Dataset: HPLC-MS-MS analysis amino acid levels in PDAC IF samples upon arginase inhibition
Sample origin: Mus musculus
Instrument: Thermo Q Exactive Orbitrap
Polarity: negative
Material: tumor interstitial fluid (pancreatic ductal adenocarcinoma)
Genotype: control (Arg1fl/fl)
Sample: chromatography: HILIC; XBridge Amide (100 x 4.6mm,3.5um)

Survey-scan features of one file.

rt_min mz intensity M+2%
6.29 101.0608 1.2e5 -
6.29 266.7406 1.1e5 -
6.29 285.2070 1.0e5 -
6.29 182.8250 9.0e4 -
6.29 295.1915 8.8e4 -
6.29 319.0050 8.6e4 -
6.29 253.9669 6.8e4 -
6.29 60.0182 6.8e4 -
6.29 329.1372 6.5e4 -
6.29 180.8271 5.5e4 -
6.29 254.9471 5.2e4 -
6.29 294.9310 5.2e4 -
6.29 275.0554 4.8e4 -
6.29 160.9220 4.0e4 -
6.29 60.0197 4.0e4 -
6.29 296.9291 3.9e4 -
6.29 281.9441 3.0e4 -
6.29 186.1137 2.8e4 -
6.29 176.8960 2.7e4 -
6.29 163.8964 2.7e4 -
6.29 284.9801 2.2e4 -
6.31 114.0560 5.4e5 -
6.31 169.8497 2.3e5 -
6.31 269.9618 1.5e5 -
6.31 254.8822 1.5e5 -
6.31 271.9597 1.5e5 -
6.31 236.0928 1.4e5 -
6.31 252.8843 1.2e5 -
6.31 220.7668 1.1e5 -
6.31 173.1184 1.0e5 -
6.31 228.9538 9.2e4 -
6.31 226.9560 8.9e4 -
6.31 255.9648 8.2e4 -
6.31 162.8391 7.4e4 -
6.31 218.9516 6.8e4 -
6.31 216.9538 6.2e4 -
6.31 264.7423 5.9e4 -
6.31 130.0662 5.1e4 -
6.31 162.9200 3.9e4 -
6.31 89.0474 3.6e4 -
6.31 178.8940 3.3e4 -
6.31 111.0031 2.8e4 -
6.33 134.8948 6.6e5 -
6.33 261.0437 3.9e5 -
6.33 222.7649 2.4e5 -
6.33 178.8154 2.4e5 -
6.33 224.7628 2.0e5 -
6.33 136.8917 1.8e5 -
6.33 176.8174 1.4e5 -
6.33 284.0324 1.3e5 -
6.33 140.9193 1.3e5 -
6.33 467.3019 1.1e5 -
6.33 142.9173 1.1e5 -
6.33 180.8423 1.1e5 -
6.33 178.8441 9.6e4 -
6.33 171.8478 6.6e4 -
6.33 174.0561 6.1e4 -
6.33 257.7336 5.8e4 -
6.33 174.9069 5.7e4 -
6.33 140.9865 5.6e4 -
6.33 176.9049 5.5e4 -
6.33 213.7838 5.1e4 -
6.33 226.7609 4.7e4 -
6.33 285.9570 4.6e4 -
6.33 80.8973 4.0e4 -
6.33 286.9775 3.8e4 -
6.33 286.0660 3.6e4 -
6.33 287.9546 3.4e4 -
6.33 288.0640 3.1e4 -
6.33 273.1707 2.6e4 -
6.33 143.0544 2.4e4 -
6.33 102.0308 2.4e4 -
6.33 165.0670 2.2e4 -
6.36 283.1915 2.2e5 -
6.36 282.0347 1.4e5 -
6.36 451.1526 1.2e5 -
6.36 165.0194 1.1e5 -
6.36 487.1479 1.1e5 -
6.36 449.1547 1.1e5 -
6.36 128.0176 1.0e5 -
6.36 266.1608 7.3e4 -
6.36 135.8948 5.4e4 -
6.36 96.9695 4.7e4 -
6.36 80.9089 2.3e4 -
6.38 166.0510 3.7e5 -
6.38 369.2287 3.3e5 -
6.38 206.0823 2.7e5 -
6.38 180.8130 1.3e5 -
6.38 405.2055 1.1e5 -
6.38 216.1095 8.8e4 -
6.38 281.1758 7.7e4 -
6.38 156.9836 6.0e4 -
6.38 131.0213 3.8e4 -
6.38 344.0176 3.7e4 -
6.38 236.9711 3.4e4 -
6.38 311.1866 3.4e4 -
6.40 127.0402 1.1e5 -
6.40 61.0202 4.9e4 -
6.40 138.9876 4.3e4 -
6.40 193.0508 4.2e4 -
6.40 142.0147 3.3e4 -
6.40 242.1166 2.7e4 -
6.40 252.9491 2.6e4 -
6.40 77.0287 2.4e4 -
6.40 180.0379 2.2e4 -
6.40 141.0921 2.0e4 -
6.43 192.0666 1.0e5 -
6.43 245.0931 7.5e4 -
6.43 293.1757 5.7e4 -
6.43 298.0699 5.0e4 -
6.43 271.1913 4.6e4 -
6.43 60.0198 4.5e4 -
6.43 313.1195 2.9e4 -
6.43 184.0616 2.7e4 -
6.43 243.0274 2.5e4 -
6.43 209.0455 2.4e4 -
6.45 227.0673 6.7e5 -
6.45 287.0884 3.8e5 -
6.45 347.0260 1.9e5 -
6.45 143.0212 9.6e4 -
6.45 383.0027 8.2e4 -
6.45 174.0408 7.9e4 -
6.45 141.0112 7.5e4 -
6.45 290.0630 6.4e4 -
6.45 287.0019 5.3e4 -
6.45 235.0341 5.2e4 -
6.45 163.0184 4.9e4 -
6.45 323.0889 4.7e4 -
6.45 251.9510 3.8e4 -
6.45 253.9491 3.5e4 -
6.45 242.0072 3.3e4 -
6.45 231.9919 3.0e4 -
6.45 138.0562 2.9e4 -
6.45 159.9923 2.7e4 -
6.48 100.0039 2.5e5 -
6.48 163.0401 1.5e5 -
6.48 89.0275 8.5e4 -
6.48 269.1757 5.7e4 -
6.48 274.0204 4.7e4 -
6.48 210.0176 4.7e4 -
6.48 253.1448 4.5e4 -
6.48 202.9874 4.2e4 -
6.48 300.9213 3.3e4 -
6.48 121.0659 3.2e4 -
6.48 168.9142 2.7e4 -
6.48 169.0871 2.5e4 -
6.48 157.0444 2.1e4 -
6.48 146.0248 1.8e4 -
6.50 165.0558 1.9e5 -
6.50 173.0820 3.1e4 -
6.53 323.0444 9.0e4 -
6.53 184.0979 5.4e4 -
6.53 155.0117 5.3e4 -
6.53 407.2808 5.1e4 -
6.53 345.1301 3.7e4 -
6.53 227.0253 3.7e4 -
6.55 173.0045 2.9e5 -
6.55 132.8679 2.6e5 -
6.55 305.0877 1.6e5 -
6.55 225.0284 8.7e4 -
6.55 254.9677 6.8e4 -
6.55 377.1139 5.8e4 -
6.55 277.0198 4.4e4 -
6.55 180.0337 4.3e4 -
6.55 208.9518 2.7e4 -
6.55 97.0293 2.4e4 -
6.55 227.0326 2.4e4 -
6.55 267.1600 2.3e4 -
6.55 277.1807 1.9e4 -
6.57 172.0981 6.2e5 -
6.57 72.9932 5.6e5 -
6.57 208.0019 4.5e5 30
6.57 126.9051 2.5e5 -
6.57 154.0446 2.2e5 -
6.57 135.9710 2.2e5 -
6.57 137.0357 1.9e5 -
6.57 134.8653 1.7e5 -
6.57 183.0066 1.4e5 -
6.57 261.1342 1.3e5 -
6.57 250.9816 9.5e4 -
6.57 175.0013 9.0e4 -
6.57 255.0904 8.1e4 -
6.57 309.1707 7.5e4 -
6.57 220.0648 7.0e4 -
6.57 84.0094 6.7e4 -
6.57 103.0036 6.4e4 -
6.57 169.0274 6.0e4 -
6.57 286.9121 5.1e4 -
6.57 182.0228 5.1e4 -
6.57 185.0037 4.9e4 -
6.57 132.9544 4.8e4 -
6.57 188.0203 4.0e4 -
6.57 241.0121 3.9e4 -
6.57 199.0589 3.8e4 -
6.57 412.9574 3.8e4 -
6.57 126.0197 3.5e4 -
6.57 290.0877 3.2e4 -
6.57 176.8434 3.1e4 -
6.57 209.9343 3.0e4 -
6.57 215.0328 2.4e4 -
